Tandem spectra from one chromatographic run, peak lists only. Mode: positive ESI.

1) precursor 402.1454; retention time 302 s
102.058	25
173.081	27
174.075	99
175.078	51
176.082	24
194.039	31
228.097	21
230.139	100
231.142	42
232.149	20
236.971	19
237.919	17
240.900	34
242.903	35
250.294	20
286.198	22
287.191	16
313.813	20
325.165	24
326.174	17
331.973	7
342.287	37
346.011	12
354.181	17
400.305	24

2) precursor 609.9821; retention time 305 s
101.061	18
119.036	16
154.039	11
156.042	19
170.948	15
189.222	12
193.044	11
200.045	15
207.093	19
212.052	14
213.088	13
227.079	16
239.176	18
241.087	100
242.087	46
243.094	20
243.309	13
255.081	18
268.098	11
269.076	62
270.082	15
271.073	13
272.154	12
273.117	18
288.082	15
335.182	18
340.109	16
367.107	14
374.438	18
376.834	22
377.089	13
411.133	19
512.958	15
526.292	16
607.335	12
607.374	12

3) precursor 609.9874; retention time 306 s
141.066	27
149.075	6
154.042	18
158.007	22
196.899	13
198.071	31
206.034	23
225.076	20
227.111	24
230.103	17
241.044	21
241.083	100
242.088	18
243.088	12
252.718	21
269.083	39
271.084	22
281.091	13
287.977	14
338.898	16
339.176	15
340.126	21
353.218	13
359.780	19
384.936	19
388.828	17
422.755	12
442.953	12
446.782	13
460.700	4
530.831	7
585.973	19
607.367	15

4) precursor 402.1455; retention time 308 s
116.070	58
120.080	26
142.947	32
153.001	23
158.119	18
170.961	27
172.132	20
173.131	32
174.075	52
174.924	18
176.885	23
230.115	29
230.145	30
232.142	23
253.784	27
255.096	31
268.867	18
286.195	100
287.199	44
298.900	15
308.976	21
319.190	29
340.321	15
396.165	27
400.328	22

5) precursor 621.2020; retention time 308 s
104.127	39
128.965	58
129.053	31
133.072	42
170.925	35
181.969	39
250.183	31
251.157	25
260.725	39
263.958	14
265.101	42
288.923	35
318.846	39
321.378	17
322.896	25
329.193	36
329.872	31
332.933	23
341.122	28
347.043	48
355.159	15
356.067	23
385.159	49
407.275	11
422.129	23
430.855	20
440.122	15
449.115	31
481.163	23
521.048	31
563.368	32
590.830	25
611.688	33
618.148	18
619.282	17
619.409	100

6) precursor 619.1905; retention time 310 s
162.936	76
171.047	78
179.074	65
205.099	87
220.933	45
225.133	78
230.910	71
249.184	91
314.910	65
325.919	89
326.843	65
336.861	44
364.222	47
367.908	58
383.146	62
419.439	65
420.924	58
423.198	100
425.124	73
478.813	40
490.834	80
537.243	51
546.886	65
551.111	40
566.320	44
583.149	47
606.752	24
613.862	9
616.043	69
616.290	47

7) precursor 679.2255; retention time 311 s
154.055	84
166.086	66
201.023	53
226.944	81
270.980	88
284.972	71
302.916	71
315.154	43
320.869	66
344.033	52
352.924	60
355.148	64
357.714	81
372.158	41
372.327	47
374.912	52
382.761	67
394.188	48
395.010	43
405.090	100
413.198	41
429.911	64
437.204	93
447.856	43
462.736	53
487.352	74
497.413	48
564.111	45
571.405	53
575.227	64
634.281	64
648.830	60
649.337	66
677.423	53

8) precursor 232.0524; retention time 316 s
96.039	31
108.895	36
122.990	27
124.991	39
127.044	29
132.060	38
133.052	29
142.061	35
146.060	28
148.114	38
160.007	29
160.074	45
161.089	29
162.086	30
174.974	21
175.097	20
176.187	10
188.070	100
188.145	7
189.076	29
203.092	65
204.097	38
214.129	24
225.020	13

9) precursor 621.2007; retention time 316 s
107.964	61
164.918	72
213.114	51
247.102	55
262.938	54
264.904	49
264.930	53
265.105	51
292.929	59
317.047	36
326.857	41
356.000	70
363.235	34
368.905	53
369.192	41
391.218	51
409.186	100
428.405	36
431.191	41
432.829	16
439.997	58
471.161	28
487.269	69
492.940	7
510.603	31
537.123	55
538.115	27
555.136	36
565.146	43
567.078	30
573.145	43
578.132	15
595.139	42
612.925	24
618.698	43
619.407	54

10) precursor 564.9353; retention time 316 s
118.962	43
187.949	39
189.118	5
226.998	35
240.010	51
257.991	28
265.169	34
270.921	44
292.732	41
292.916	29
301.867	33
304.119	47
304.966	33
328.897	39
361.193	47
376.988	44
386.453	65
398.817	46
414.854	35
422.932	45
432.191	40
436.534	44
436.972	100
437.966	33
438.966	32
456.970	38
458.039	41
469.966	31
505.305	28
563.374	64

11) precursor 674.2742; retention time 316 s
107.068	85
135.002	85
142.097	50
152.969	78
190.926	57
208.143	63
218.912	41
245.072	81
248.863	52
319.889	54
322.965	39
333.813	65
340.075	67
348.220	56
356.830	39
356.860	44
374.866	70
392.822	56
419.154	61
425.925	41
433.177	35
438.208	52
446.959	89
456.285	59
468.982	57
485.680	33
505.153	78
565.118	48
573.109	100
597.102	56
599.088	56
601.107	56
607.173	37
615.332	30
646.090	61
663.190	63

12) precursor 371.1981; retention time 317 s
95.027	10
109.100	17
119.044	8
133.063	12
189.050	15
211.203	10
223.125	12
231.930	11
259.974	15
265.036	12
268.261	100
269.132	17
269.266	18
270.272	13
270.803	11
299.021	14
309.176	12

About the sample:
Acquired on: maXis
Run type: standard
Material: natural product library compound MLS001140853
Method: Bruker maXis qTOF, positive ESI, C18 reversed phase LC-MS/MS
Dataset: NIH Natural Products Library
Accession: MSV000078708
